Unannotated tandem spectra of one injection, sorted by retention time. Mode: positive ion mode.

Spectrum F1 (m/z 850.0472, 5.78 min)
strong (>30%): 808.002
medium (5-30%): 808.999 245.940 850.052 563.974 243.940
weak (<5%): 524.477 299.931 471.959 676.002

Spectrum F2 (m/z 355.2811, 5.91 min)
strong (>30%): 355.284
medium (5-30%): 313.290 230.141 287.319 93.034 286.018 293.070 158.963 326.918 108.907 184.980 187.148 170.065 82.946 239.950
weak (<5%): 269.857 331.299 232.916 196.092 329.228 83.083

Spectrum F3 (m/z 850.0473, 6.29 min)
strong (>30%): 808.001
medium (5-30%): 809.005 850.056 655.967 320.921 245.937
weak (<5%): 299.253 199.130

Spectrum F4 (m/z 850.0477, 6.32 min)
strong (>30%): 807.995
medium (5-30%): 850.046 808.999 245.936
weak (<5%): 675.981 543.968 236.959

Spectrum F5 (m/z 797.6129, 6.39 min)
strong (>30%): 797.608 538.521
medium (5-30%): 539.528
weak (<5%): 264.275 520.516 184.080 309.281 311.297 313.272 255.230 228.207 284.299 793.496 326.301 794.503 793.649 333.764 144.076 89.060 539.799 109.105 188.091

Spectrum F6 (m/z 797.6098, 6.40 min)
strong (>30%): 797.610 538.520
medium (5-30%): 539.520 227.201
weak (<5%): 313.270 326.308 284.267 540.523 184.075 793.660 618.620 228.211 312.297 339.286 795.660 256.230 793.480 284.320 534.437 794.498 454.313 95.053

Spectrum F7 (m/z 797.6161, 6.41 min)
strong (>30%): 797.613
medium (5-30%): 538.520 539.521
weak (<5%): 255.234 540.526 177.113 520.503 795.530 794.483 311.298 264.264 313.273 793.510 266.281 795.415 795.661 132.018 703.945 737.203 133.089 457.354 718.448

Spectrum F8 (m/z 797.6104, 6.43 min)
strong (>30%): 797.613
medium (5-30%): 538.520 539.525
weak (<5%): 312.293 520.514 228.211 794.507 313.271 795.659 454.285 264.268 794.318 146.067 308.296 301.991 581.253 200.985 309.285 89.060 702.533 286.071 599.453

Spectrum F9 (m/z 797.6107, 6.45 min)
strong (>30%): 797.613
medium (5-30%): 538.522 539.527 255.232 312.298
weak (<5%): 311.287 284.273 309.286 793.655 794.684 540.532 313.275 157.123 520.510 294.288 282.107 313.307 81.070 124.999 184.071 215.028 257.242

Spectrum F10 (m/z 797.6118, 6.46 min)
strong (>30%): 797.611
medium (5-30%): 538.523 539.527 228.206 255.234
weak (<5%): 780.664 184.074 227.198 203.146 794.454 162.143 313.275 793.489 112.051 294.280 221.094 253.186 284.268 266.288 454.244 793.650 556.532

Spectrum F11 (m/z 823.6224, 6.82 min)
strong (>30%): 823.627
medium (5-30%): 566.555
weak (<5%): 821.527 117.087 309.281 305.981 310.283 255.240 821.990 821.240 194.076 139.110 267.017 288.937 311.287 256.236 625.777 184.081 821.662 413.290 525.351 658.470

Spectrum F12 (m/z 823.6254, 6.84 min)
strong (>30%): 823.629
medium (5-30%): 566.553 821.523
weak (<5%): 255.225 820.680 822.021 256.238 821.677 309.284 310.024 495.129 428.307 657.386 471.240 297.072 83.048 227.202 267.167 127.041 235.131 521.517 820.521

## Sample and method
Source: Homo sapiens
Acquired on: maXis
Material: feces (swab extract)
Extract: 90% ethanol
Title: AMG 500 09202016
Keywords: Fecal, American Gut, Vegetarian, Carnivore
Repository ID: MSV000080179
